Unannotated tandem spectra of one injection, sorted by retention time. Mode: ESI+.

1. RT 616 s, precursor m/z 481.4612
193.1223 <33>, 213.2094 <26>, 214.9816 <23>, 225.0469 <28>, 227.1453 <33>, 228.2299 <27>, 234.0099 <30>, 239.2169 <29>, 240.1388 <29>, 256.2682 <88>, 298.3150 <33>, 299.0524 <34>, 324.2842 <22>, 345.3495 <62>, 413.4066 <44>, 414.4190 <26>, 421.4629 <32>, 423.2192 <31>, 431.4145 <31>, 435.4346 <15>, 445.4001 <12>, 477.8752 <14>, 478.4965 <41>, 479.2634 <100>

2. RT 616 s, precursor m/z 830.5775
215.1053 <4>, 222.1132 <3>, 239.0907 <4>, 283.2598 <4>, 295.1161 <4>, 296.1258 <4>, 297.1350 <8>, 306.1781 <3>, 307.1740 <10>, 311.2120 <4>, 334.1660 <14>, 335.1645 <7>, 350.1832 <4>, 363.3152 <4>, 364.1752 <4>, 411.3764 <3>, 451.3172 <4>, 466.4195 <4>, 471.7820 <4>, 534.3675 <4>, 539.4300 <4>, 547.1512 <4>, 549.4867 <3>, 573.4924 <4>, 595.4061 <4>, 604.5510 <4>, 656.4415 <4>, 666.4164 <3>, 770.5558 <10>, 771.5519 <8>, 772.5646 <5>, 826.6351 <8>, 827.6071 <4>, 827.6593 <5>, 828.5668 <23>, 830.5803 <100>

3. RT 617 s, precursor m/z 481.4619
203.1862 <74>, 225.0419 <36>, 235.2005 <34>, 245.2205 <28>, 251.2342 <33>, 256.2614 <38>, 289.0030 <35>, 301.0676 <34>, 305.1687 <25>, 316.2682 <39>, 319.2993 <52>, 322.3759 <39>, 349.3434 <22>, 351.1611 <41>, 363.3548 <40>, 364.3613 <53>, 366.1534 <68>, 389.4184 <38>, 390.4147 <42>, 407.4326 <48>, 410.2401 <38>, 413.4205 <100>, 414.4139 <28>, 427.3853 <30>, 431.4328 <54>, 432.4278 <38>, 446.4408 <34>, 464.4171 <22>, 464.4760 <37>, 479.2684 <48>, 479.4464 <60>

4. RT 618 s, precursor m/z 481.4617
220.1071 <13>, 225.0519 <13>, 231.2114 <22>, 256.2609 <32>, 257.2708 <10>, 263.1305 <15>, 281.0482 <8>, 282.2796 <16>, 283.2638 <21>, 287.2792 <11>, 299.0611 <27>, 316.2720 <9>, 329.3143 <6>, 331.3395 <19>, 363.3608 <21>, 413.4124 <33>, 424.3755 <15>, 430.3258 <8>, 445.4365 <11>, 475.3392 <8>, 478.5332 <17>, 479.2604 <11>, 479.4456 <100>, 479.5088 <10>

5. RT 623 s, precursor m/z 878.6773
175.1208 <3>, 245.1844 <3>, 295.1509 <3>, 309.2762 <9>, 310.2350 <3>, 310.2815 <14>, 311.2835 <3>, 336.1367 <2>, 353.3061 <2>, 367.3268 <3>, 424.2836 <2>, 469.2922 <2>, 491.4900 <2>, 533.2380 <2>, 533.2635 <3>, 542.0916 <2>, 575.4927 <6>, 577.5098 <4>, 592.2641 <2>, 593.2789 <2>, 594.2946 <3>, 602.1942 <2>, 603.5460 <8>, 604.5296 <3>, 713.3423 <2>, 740.5072 <2>, 794.7040 <3>, 803.5005 <2>, 841.6000 <2>, 863.5162 <7>, 874.5175 <8>, 874.5656 <4>, 875.0972 <3>, 875.5242 <9>, 876.7274 <2>, 878.6775 <100>

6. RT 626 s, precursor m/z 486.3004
180.0683 <2>, 192.0681 <2>, 218.0844 <6>, 225.1637 <3>, 232.1019 <3>, 244.1014 <6>, 245.1046 <6>, 258.1183 <2>, 269.1184 <2>, 284.1409 <2>, 294.1208 <2>, 295.9472 <2>, 296.1289 <19>, 297.1360 <3>, 322.1423 <5>, 323.1551 <6>, 325.1601 <5>, 336.1581 <6>, 339.1710 <2>, 347.6609 <2>, 348.1628 <34>, 349.1673 <14>, 350.1736 <3>, 351.1771 <2>, 376.2056 <3>, 382.2377 <16>, 383.2523 <7>, 400.1942 <2>, 402.2077 <3>, 405.2257 <2>, 413.4221 <2>, 417.2228 <2>, 428.2159 <3>, 453.3632 <2>, 484.4878 <3>, 486.3003 <100>

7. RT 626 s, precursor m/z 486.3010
189.0510 <3>, 191.1800 <4>, 192.0700 <5>, 192.1826 <7>, 218.0813 <5>, 232.0957 <11>, 233.1003 <4>, 244.0950 <14>, 246.0986 <3>, 273.2708 <5>, 286.1468 <3>, 289.1690 <3>, 296.1282 <31>, 298.1488 <4>, 312.1618 <5>, 322.1414 <7>, 323.1557 <5>, 324.1554 <3>, 325.1649 <6>, 336.1602 <16>, 337.1644 <5>, 348.1596 <39>, 349.1654 <11>, 360.1729 <3>, 380.2180 <3>, 381.7931 <4>, 382.2443 <10>, 383.2432 <5>, 384.2386 <4>, 390.2160 <8>, 402.2098 <4>, 416.2300 <6>, 430.4040 <3>, 472.2832 <3>, 484.4892 <3>, 486.2997 <100>

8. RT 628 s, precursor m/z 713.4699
169.0631 <4>, 183.1097 <4>, 204.1871 <4>, 221.2259 <4>, 265.2526 <4>, 280.2641 <11>, 283.2655 <4>, 295.9218 <4>, 339.2846 <8>, 411.1278 <4>, 415.2221 <8>, 429.3712 <4>, 431.2210 <5>, 433.2264 <5>, 433.3017 <8>, 442.0220 <5>, 524.4730 <4>, 551.5036 <16>, 552.5030 <7>, 573.4877 <21>, 574.4929 <17>, 575.4998 <12>, 577.5199 <27>, 578.5390 <7>, 581.3724 <4>, 590.4571 <4>, 599.5137 <4>, 611.4437 <4>, 630.4581 <4>, 677.5513 <4>, 692.4902 <5>, 693.4932 <9>, 710.5375 <6>, 711.4792 <5>, 711.5519 <6>, 713.4671 <100>

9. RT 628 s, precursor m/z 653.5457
175.0737 <5>, 190.1250 <16>, 192.1414 <9>, 193.0871 <9>, 207.0809 <5>, 209.1147 <5>, 216.0981 <8>, 218.1146 <6>, 220.1011 <21>, 234.1151 <7>, 234.1381 <5>, 236.1264 <14>, 237.1115 <4>, 241.1896 <5>, 262.1079 <53>, 263.1099 <7>, 264.1239 <100>, 265.1261 <7>, 280.1171 <11>, 282.1382 <20>, 283.1406 <9>, 305.1755 <4>, 311.2854 <5>, 314.2627 <4>, 351.3001 <7>, 352.2406 <5>, 380.3206 <6>, 395.2584 <4>, 399.3627 <4>, 432.2372 <14>, 541.4570 <4>, 544.3748 <18>, 575.5684 <4>, 584.5742 <5>, 651.4851 <12>, 651.6624 <6>

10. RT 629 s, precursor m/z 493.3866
202.8668 <6>, 220.0652 <7>, 221.0957 <6>, 269.1365 <24>, 270.1440 <9>, 313.0437 <7>, 363.1699 <6>, 381.2634 <100>, 382.2613 <28>, 383.2644 <6>, 427.7393 <5>, 463.0591 <10>, 472.2376 <4>, 476.2254 <6>, 476.3220 <7>, 491.3871 <8>, 493.3886 <85>

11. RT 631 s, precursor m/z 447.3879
173.1294 <18>, 178.1299 <25>, 185.1287 <29>, 187.1483 <18>, 190.1752 <15>, 197.1306 <14>, 203.2065 <21>, 221.2207 <14>, 227.1848 <20>, 230.1647 <18>, 239.1797 <19>, 240.1809 <15>, 241.1975 <14>, 252.1819 <16>, 253.2007 <42>, 255.2125 <15>, 273.2619 <23>, 281.2283 <25>, 283.2400 <29>, 293.2334 <13>, 299.2777 <21>, 303.2780 <16>, 313.3036 <17>, 351.3018 <19>, 352.3132 <14>, 355.2206 <14>, 359.0354 <14>, 381.3532 <33>, 383.3593 <26>, 393.3514 <65>, 393.3884 <16>, 394.3559 <50>, 411.3629 <100>, 428.4169 <18>, 444.4549 <23>, 445.2725 <21>

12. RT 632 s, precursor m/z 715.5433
239.2354 <4>, 577.5190 <100>, 578.5219 <21>, 713.4630 <13>

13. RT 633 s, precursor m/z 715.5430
225.0931 <5>, 239.2372 <6>, 577.5193 <100>, 578.5201 <20>, 713.4665 <13>

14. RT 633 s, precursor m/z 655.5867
167.9984 <7>, 182.1634 <12>, 190.1222 <11>, 192.1398 <41>, 217.2015 <7>, 223.0983 <13>, 225.0722 <12>, 227.0906 <13>, 227.2017 <14>, 236.1329 <7>, 251.0421 <7>, 251.2314 <7>, 264.1257 <100>, 264.1648 <10>, 280.2533 <9>, 293.2553 <9>, 297.2053 <7>, 313.2716 <9>, 347.3413 <9>, 377.2475 <10>, 382.3336 <8>, 388.3221 <8>, 389.3419 <35>, 390.3350 <7>, 395.3708 <9>, 407.3558 <16>, 408.3496 <8>, 429.2461 <11>, 515.3062 <7>, 544.3713 <11>, 545.3542 <11>, 546.3735 <13>, 547.3860 <9>, 651.6888 <7>, 652.5820 <8>, 653.5875 <8>

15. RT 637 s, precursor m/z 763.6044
184.0714 <6>, 198.9779 <3>, 233.1201 <3>, 246.1933 <2>, 265.2468 <3>, 279.0779 <4>, 300.0741 <3>, 309.2829 <5>, 310.2849 <6>, 339.2924 <5>, 369.1546 <2>, 441.2326 <6>, 442.2430 <4>, 459.2509 <3>, 501.3054 <2>, 575.5015 <17>, 576.5088 <8>, 577.5292 <4>, 591.5283 <5>, 592.5416 <4>, 603.5353 <21>, 604.5400 <10>, 621.4754 <6>, 621.5164 <2>, 625.5139 <34>, 626.5270 <7>, 651.4106 <3>, 660.4512 <3>, 710.5349 <2>, 723.4858 <23>, 724.4995 <7>, 759.5607 <3>, 760.6694 <3>, 761.5259 <3>, 761.5801 <8>, 763.6006 <100>

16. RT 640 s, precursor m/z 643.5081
177.0893 <55>, 178.0921 <23>, 179.1089 <12>, 182.1548 <7>, 193.1190 <85>, 209.1292 <10>, 219.0979 <11>, 233.1939 <8>, 253.2502 <8>, 265.1749 <11>, 285.2088 <10>, 327.2239 <7>, 333.1732 <7>, 337.2320 <100>, 338.2317 <32>, 341.3233 <8>, 351.0815 <8>, 353.2747 <16>, 353.3161 <7>, 356.2466 <9>, 360.3713 <9>, 365.1984 <17>, 366.1921 <8>, 390.2463 <10>, 399.2781 <9>, 418.9974 <7>, 424.3625 <9>, 433.1759 <8>, 497.3902 <48>, 498.3842 <34>, 505.2085 <7>, 562.5091 <7>, 623.4673 <7>, 640.5400 <8>, 641.5011 <14>, 641.6040 <15>

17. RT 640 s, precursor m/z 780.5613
184.0753 <71>, 191.1490 <11>, 223.0713 <12>, 251.2327 <8>, 281.0512 <7>, 286.0762 <7>, 300.0558 <7>, 309.2803 <30>, 325.2702 <8>, 337.2689 <10>, 338.3446 <8>, 353.2983 <9>, 372.1026 <8>, 373.0802 <7>, 493.3227 <11>, 523.3079 <8>, 561.3398 <9>, 575.4239 <14>, 591.2894 <8>, 591.5422 <27>, 592.5361 <33>, 593.2620 <10>, 593.5424 <13>, 604.5556 <16>, 605.5262 <7>, 611.4968 <10>, 663.4486 <7>, 693.9940 <41>, 717.5533 <7>, 735.3654 <8>, 749.5422 <14>, 777.4973 <10>, 777.5497 <100>, 777.7998 <8>, 778.5579 <58>, 778.8863 <7>

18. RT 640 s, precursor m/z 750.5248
220.1777 <4>, 311.2548 <6>, 312.2554 <5>, 327.0750 <4>, 327.2317 <6>, 439.2057 <6>, 451.2226 <4>, 453.2207 <13>, 494.3185 <5>, 509.4367 <6>, 520.9511 <5>, 545.4287 <4>, 563.4934 <5>, 565.3409 <23>, 566.3499 <16>, 575.4987 <11>, 578.5158 <5>, 579.3657 <12>, 580.3655 <7>, 605.4299 <4>, 605.5394 <17>, 606.5450 <5>, 607.5477 <7>, 611.4931 <12>, 623.4561 <4>, 691.4832 <100>, 692.4825 <49>, 693.4857 <10>, 711.9606 <5>, 746.6409 <4>, 747.5375 <8>, 748.4817 <8>, 748.5829 <6>

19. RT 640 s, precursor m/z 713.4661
187.0726 <2>, 204.1264 <2>, 211.0834 <3>, 225.0933 <2>, 227.1114 <2>, 239.2394 <2>, 251.1043 <5>, 265.2523 <3>, 267.2088 <1>, 282.2791 <2>, 307.1716 <2>, 308.2928 <2>, 309.2603 <2>, 313.2724 <2>, 411.3781 <2>, 419.2144 <1>, 454.2179 <2>, 549.4843 <2>, 551.4865 <2>, 566.3348 <2>, 566.3579 <2>, 567.3453 <4>, 573.4938 <4>, 574.4857 <1>, 575.5031 <6>, 577.5104 <13>, 578.5187 <2>, 581.3600 <2>, 595.4663 <2>, 597.4702 <2>, 692.4948 <3>, 693.4905 <5>, 694.5024 <1>, 711.4971 <2>, 711.5566 <2>, 713.4658 <100>

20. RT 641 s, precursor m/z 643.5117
177.0889 <100>, 178.0924 <14>, 187.1083 <11>, 193.1211 <51>, 194.1195 <19>, 199.1486 <11>, 209.1496 <13>, 209.1995 <18>, 210.1394 <13>, 213.0764 <17>, 216.0863 <12>, 253.0771 <10>, 265.1805 <18>, 279.2023 <13>, 280.2307 <12>, 300.2033 <12>, 314.1806 <23>, 333.1891 <10>, 337.2313 <82>, 347.2001 <12>, 356.2457 <13>, 365.1955 <64>, 366.2037 <18>, 411.3831 <14>, 497.3727 <21>, 497.4041 <12>, 498.3775 <16>, 505.3303 <11>, 516.4130 <11>, 517.3064 <13>, 576.5011 <14>, 611.4755 <12>, 640.5724 <12>, 641.5044 <16>, 641.5560 <35>, 643.5137 <12>

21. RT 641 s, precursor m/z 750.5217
173.1472 <4>, 265.2556 <6>, 266.2528 <4>, 280.1790 <5>, 327.0778 <7>, 340.2887 <6>, 410.2499 <4>, 423.3557 <4>, 428.2359 <6>, 439.2037 <18>, 453.2213 <10>, 561.4800 <6>, 565.3469 <41>, 566.3459 <8>, 566.3860 <6>, 575.5194 <9>, 576.5057 <8>, 579.3553 <15>, 580.3517 <12>, 589.5236 <4>, 604.5359 <7>, 605.5342 <9>, 606.5408 <13>, 606.6636 <4>, 607.5510 <5>, 611.4980 <7>, 612.5041 <7>, 691.4820 <100>, 692.4941 <49>, 693.4990 <7>, 709.4752 <6>, 717.5279 <6>, 747.5491 <6>, 747.5947 <4>, 748.4868 <6>, 748.5966 <10>

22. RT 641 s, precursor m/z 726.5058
178.0855 <15>, 194.9959 <22>, 233.2267 <33>, 243.1388 <19>, 248.1141 <16>, 274.1573 <20>, 294.2789 <20>, 309.1891 <18>, 310.1877 <18>, 341.3085 <17>, 401.1376 <17>, 427.2570 <17>, 433.2323 <16>, 461.3407 <19>, 526.2703 <19>, 535.4882 <19>, 537.4272 <17>, 545.2845 <23>, 550.4832 <25>, 551.3273 <24>, 551.5092 <16>, 563.5043 <45>, 564.5182 <32>, 571.4245 <16>, 580.3630 <24>, 585.4754 <62>, 586.4935 <40>, 587.5195 <20>, 589.5189 <100>, 622.0743 <17>, 624.4763 <17>, 706.5009 <28>, 706.5660 <21>, 723.5795 <38>, 724.3984 <19>, 726.5061 <47>

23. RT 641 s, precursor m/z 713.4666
202.1811 <2>, 203.1766 <3>, 213.1657 <2>, 225.0896 <3>, 227.1042 <3>, 239.1064 <3>, 239.2375 <2>, 251.1065 <4>, 253.1255 <2>, 280.2682 <2>, 298.2539 <2>, 308.2966 <3>, 313.2739 <4>, 319.1797 <3>, 406.3524 <2>, 440.2457 <2>, 462.4012 <2>, 523.4711 <2>, 550.5007 <2>, 551.5046 <3>, 552.5052 <2>, 566.3456 <6>, 571.4626 <2>, 574.4875 <3>, 575.4946 <2>, 575.5306 <2>, 577.5198 <19>, 580.3749 <3>, 611.5079 <2>, 617.5424 <2>, 692.4928 <5>, 693.4905 <7>, 710.5793 <2>, 711.5036 <4>, 711.5939 <2>, 713.4661 <100>

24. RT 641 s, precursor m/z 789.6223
176.1111 <3>, 195.0073 <6>, 207.0933 <3>, 216.9831 <3>, 245.2658 <3>, 247.1745 <5>, 260.2077 <2>, 261.2219 <3>, 263.2140 <3>, 279.2720 <3>, 295.2098 <3>, 309.2781 <7>, 310.2777 <9>, 337.2304 <3>, 375.2853 <3>, 381.2926 <3>, 442.2370 <2>, 442.3708 <2>, 444.3513 <4>, 484.2844 <3>, 507.2576 <3>, 511.3606 <3>, 557.4455 <3>, 576.5132 <4>, 596.4976 <3>, 603.5353 <52>, 604.5414 <8>, 617.5451 <10>, 691.4721 <3>, 727.5203 <2>, 735.8945 <2>, 753.8060 <3>, 786.5323 <2>, 786.6522 <4>, 787.5468 <3>, 789.6202 <100>

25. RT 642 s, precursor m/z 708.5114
327.0774 <9>, 362.1904 <4>, 437.3460 <4>, 439.2029 <10>, 440.2093 <5>, 453.2139 <27>, 454.2269 <5>, 535.4741 <5>, 548.3907 <9>, 563.4941 <7>, 564.5093 <8>, 565.3419 <61>, 565.5240 <5>, 566.3499 <26>, 579.3592 <29>, 580.3486 <5>, 591.5330 <6>, 594.3864 <6>, 691.4860 <100>, 692.4832 <54>, 693.4903 <12>, 705.5125 <7>, 706.5198 <18>

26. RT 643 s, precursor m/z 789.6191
184.0725 <2>, 195.0034 <5>, 214.0459 <1>, 215.1798 <2>, 216.9807 <1>, 233.1725 <2>, 239.2372 <2>, 251.2355 <1>, 307.1222 <1>, 309.2758 <5>, 310.2794 <10>, 311.3029 <1>, 349.0539 <1>, 403.2567 <2>, 419.2617 <2>, 441.2387 <2>, 463.3992 <2>, 506.2575 <3>, 507.3989 <1>, 513.3419 <1>, 563.4060 <1>, 575.5032 <5>, 592.5366 <3>, 603.5317 <24>, 604.5339 <7>, 604.6239 <2>, 608.4753 <1>, 614.5612 <2>, 617.5447 <4>, 705.4908 <2>, 728.5494 <2>, 753.6244 <2>, 772.4846 <1>, 785.6427 <2>, 787.6016 <5>, 789.6193 <100>

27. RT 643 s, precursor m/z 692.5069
239.2389 <17>, 251.0486 <31>, 263.2405 <11>, 282.2796 <24>, 283.2775 <19>, 320.3441 <13>, 327.0782 <68>, 328.0842 <33>, 337.2189 <12>, 348.1686 <11>, 359.3032 <27>, 377.3189 <12>, 378.1966 <13>, 395.3192 <31>, 396.3261 <21>, 407.3734 <12>, 413.3618 <15>, 421.3459 <11>, 424.1479 <31>, 439.2020 <38>, 440.2072 <11>, 453.2174 <56>, 454.2227 <39>, 549.4879 <42>, 550.4883 <31>, 551.5032 <92>, 552.5140 <41>, 553.5126 <22>, 565.3414 <100>, 566.3491 <19>, 575.5024 <30>, 576.4886 <12>, 577.5052 <20>, 579.3537 <36>, 580.3530 <30>, 689.5106 <14>

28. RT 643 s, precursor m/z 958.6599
182.1145 <5>, 185.1379 <5>, 215.1841 <4>, 283.2443 <5>, 293.1042 <4>, 302.0983 <5>, 309.2766 <7>, 337.1986 <5>, 351.2256 <4>, 351.2962 <5>, 376.3187 <4>, 406.1867 <12>, 407.1880 <6>, 413.2324 <5>, 423.2812 <4>, 434.2238 <6>, 456.3087 <4>, 473.3203 <4>, 513.3967 <4>, 524.3254 <4>, 535.3757 <4>, 584.2362 <4>, 589.5269 <4>, 596.3529 <4>, 749.2165 <4>, 788.4924 <4>, 791.4755 <4>, 846.5091 <4>, 898.6500 <8>, 954.7230 <4>, 955.6470 <4>, 955.6901 <4>, 955.7240 <4>, 956.6351 <21>, 956.7156 <6>, 958.6594 <100>

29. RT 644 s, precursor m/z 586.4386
362.1875 <4>, 418.2513 <24>, 419.2576 <5>, 474.3121 <100>, 475.3147 <27>, 476.3240 <4>, 530.3723 <21>, 531.3770 <8>

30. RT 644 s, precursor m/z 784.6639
195.0034 <6>, 309.2792 <100>, 310.2879 <11>, 311.2868 <5>

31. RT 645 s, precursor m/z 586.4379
362.1868 <5>, 418.2529 <30>, 419.2547 <5>, 474.3121 <100>, 475.3179 <32>, 530.3752 <28>, 531.3804 <10>

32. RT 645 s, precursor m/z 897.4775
310.2943 <4>, 341.0303 <4>, 353.1808 <5>, 415.1693 <14>, 416.1838 <10>, 513.2418 <4>, 563.2272 <94>, 564.2245 <44>, 565.2353 <6>, 565.3540 <4>, 586.4412 <5>, 619.2884 <100>, 620.2939 <36>, 621.2939 <8>, 675.3494 <58>, 676.3580 <22>, 678.3505 <6>, 711.2592 <5>, 731.4096 <12>, 767.3357 <7>

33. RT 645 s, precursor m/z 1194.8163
192.1464 <7>, 220.1731 <6>, 259.1654 <11>, 341.0313 <7>, 471.2417 <9>, 506.3781 <6>, 563.2325 <13>, 619.3182 <15>, 620.2877 <14>, 637.3148 <6>, 675.3447 <39>, 676.3470 <17>, 703.4960 <7>, 729.2953 <100>, 730.2893 <46>, 731.2975 <8>, 731.4156 <45>, 732.4121 <25>, 785.3527 <72>, 786.3494 <24>, 787.3582 <6>, 787.4796 <12>, 841.4183 <52>, 842.4176 <36>, 843.4254 <18>, 843.5353 <16>, 843.5789 <11>, 844.5320 <20>, 882.5117 <7>, 897.4747 <49>, 898.4705 <22>, 899.4724 <9>, 899.6152 <14>, 953.5458 <13>, 954.5483 <7>, 1194.8301 <29>

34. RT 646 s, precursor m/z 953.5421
205.1192 <4>, 217.0924 <5>, 371.1777 <5>, 388.1801 <4>, 406.1879 <21>, 415.1743 <33>, 416.1756 <5>, 443.2486 <4>, 467.1653 <5>, 471.2379 <23>, 472.2379 <5>, 513.2458 <4>, 527.3002 <9>, 563.2302 <93>, 564.2311 <55>, 565.2432 <8>, 619.2944 <100>, 620.2945 <44>, 621.2975 <10>, 675.3531 <81>, 676.3541 <39>, 676.4343 <7>, 677.3681 <11>, 678.3806 <5>, 711.2759 <12>, 712.2877 <14>, 729.2984 <4>, 731.4169 <67>, 732.4200 <34>, 733.4111 <6>, 733.4593 <8>, 767.3474 <5>, 823.4005 <7>, 876.5175 <5>, 880.4639 <5>

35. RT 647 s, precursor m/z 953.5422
205.1218 <8>, 249.1141 <4>, 267.1231 <11>, 305.1770 <5>, 388.1754 <7>, 406.1843 <16>, 407.2756 <4>, 415.1770 <20>, 448.2070 <4>, 462.2621 <5>, 471.2435 <5>, 527.3012 <6>, 563.2289 <100>, 564.2284 <29>, 565.2335 <11>, 569.3074 <4>, 619.2904 <64>, 620.2929 <27>, 675.3543 <46>, 676.3526 <27>, 677.3734 <5>, 711.2801 <12>, 712.2878 <9>, 731.4140 <51>, 732.4120 <16>, 733.4225 <5>, 824.4391 <4>, 949.5579 <4>

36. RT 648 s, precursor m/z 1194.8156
283.2169 <14>, 563.2300 <37>, 619.2955 <100>, 620.2780 <13>, 675.3513 <25>, 676.3494 <13>, 676.3740 <14>, 676.4121 <14>, 677.3629 <18>, 698.4684 <13>, 729.2921 <82>, 729.3535 <14>, 730.2968 <20>, 731.2903 <15>, 731.4260 <43>, 732.3060 <19>, 732.4231 <43>, 770.5205 <20>, 785.3626 <93>, 786.3596 <54>, 787.3645 <15>, 787.4801 <20>, 788.5118 <12>, 789.4811 <19>, 841.4101 <58>, 841.4855 <13>, 842.4084 <56>, 843.4067 <14>, 897.4797 <41>, 898.4833 <24>, 899.6124 <24>, 914.5628 <18>, 953.5473 <13>, 1066.6434 <14>, 1159.5017 <12>, 1194.8113 <39>

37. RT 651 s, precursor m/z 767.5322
195.0032 <12>, 265.0678 <5>, 265.2507 <4>, 313.2743 <5>, 339.2880 <4>, 441.2358 <3>, 453.2165 <3>, 459.2527 <4>, 511.2898 <24>, 512.2837 <4>, 575.5049 <10>, 576.5056 <4>, 577.5148 <5>, 579.3626 <4>, 580.3632 <3>, 581.3752 <3>, 587.3185 <3>, 591.5254 <3>, 592.5424 <4>, 603.5308 <22>, 604.5382 <16>, 605.5401 <5>, 625.5164 <27>, 626.5205 <9>, 627.5180 <3>, 631.5616 <4>, 705.4966 <8>, 706.4985 <7>, 723.5018 <19>, 724.4996 <8>, 725.5000 <3>, 727.4955 <3>, 764.5788 <4>, 765.5151 <7>, 765.6268 <3>, 767.5305 <100>

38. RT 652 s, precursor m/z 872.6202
201.1787 <2>, 279.2279 <2>, 287.0632 <2>, 288.1654 <2>, 297.1496 <2>, 308.1295 <2>, 323.1190 <3>, 325.1251 <4>, 360.1463 <2>, 362.1599 <9>, 363.1651 <7>, 364.1604 <3>, 377.2325 <2>, 378.1594 <2>, 380.1688 <7>, 380.3297 <2>, 381.1708 <2>, 382.1724 <2>, 383.1274 <2>, 425.6833 <2>, 430.1995 <2>, 533.2449 <4>, 577.5439 <2>, 587.3945 <2>, 592.2764 <7>, 593.2744 <34>, 594.2806 <8>, 595.2814 <4>, 653.4830 <2>, 810.4662 <2>, 811.5624 <2>, 812.5918 <8>, 813.5975 <4>, 869.7223 <4>, 870.6127 <11>, 872.6194 <100>

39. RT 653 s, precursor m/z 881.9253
191.1492 <24>, 191.1798 <16>, 199.0638 <15>, 209.2311 <25>, 211.2397 <24>, 225.2610 <44>, 226.2605 <17>, 237.2600 <52>, 239.2730 <31>, 251.2755 <55>, 252.2803 <17>, 253.2898 <17>, 254.2965 <19>, 265.3010 <17>, 266.2870 <25>, 279.3181 <18>, 293.3209 <35>, 307.3360 <35>, 309.3547 <15>, 321.3534 <27>, 405.4482 <30>, 406.4543 <17>, 421.4395 <61>, 422.4468 <28>, 423.4553 <100>, 424.4670 <21>, 539.2208 <16>, 593.2719 <20>, 604.5432 <21>, 819.6423 <16>, 867.5448 <23>, 877.6543 <17>, 878.5914 <23>, 878.6337 <16>, 879.5780 <21>, 879.6401 <16>

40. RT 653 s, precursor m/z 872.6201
223.1549 <2>, 242.2861 <2>, 255.2029 <2>, 270.1524 <3>, 275.0893 <2>, 280.0240 <2>, 295.2398 <2>, 296.2112 <2>, 298.1407 <2>, 323.1145 <3>, 334.1561 <3>, 362.1629 <8>, 363.1644 <3>, 364.1711 <2>, 379.1480 <2>, 380.1758 <5>, 391.2875 <2>, 533.2538 <8>, 533.3931 <3>, 534.2573 <3>, 575.4962 <3>, 592.2815 <10>, 593.2759 <44>, 594.2794 <20>, 811.6838 <2>, 812.6121 <5>, 813.6054 <6>, 814.6437 <2>, 816.5955 <2>, 840.6504 <2>, 869.7124 <7>, 869.7764 <3>, 870.6067 <10>, 870.7127 <3>, 870.7495 <3>, 872.6213 <100>

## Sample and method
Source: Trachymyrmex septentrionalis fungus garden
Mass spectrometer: maXis
Study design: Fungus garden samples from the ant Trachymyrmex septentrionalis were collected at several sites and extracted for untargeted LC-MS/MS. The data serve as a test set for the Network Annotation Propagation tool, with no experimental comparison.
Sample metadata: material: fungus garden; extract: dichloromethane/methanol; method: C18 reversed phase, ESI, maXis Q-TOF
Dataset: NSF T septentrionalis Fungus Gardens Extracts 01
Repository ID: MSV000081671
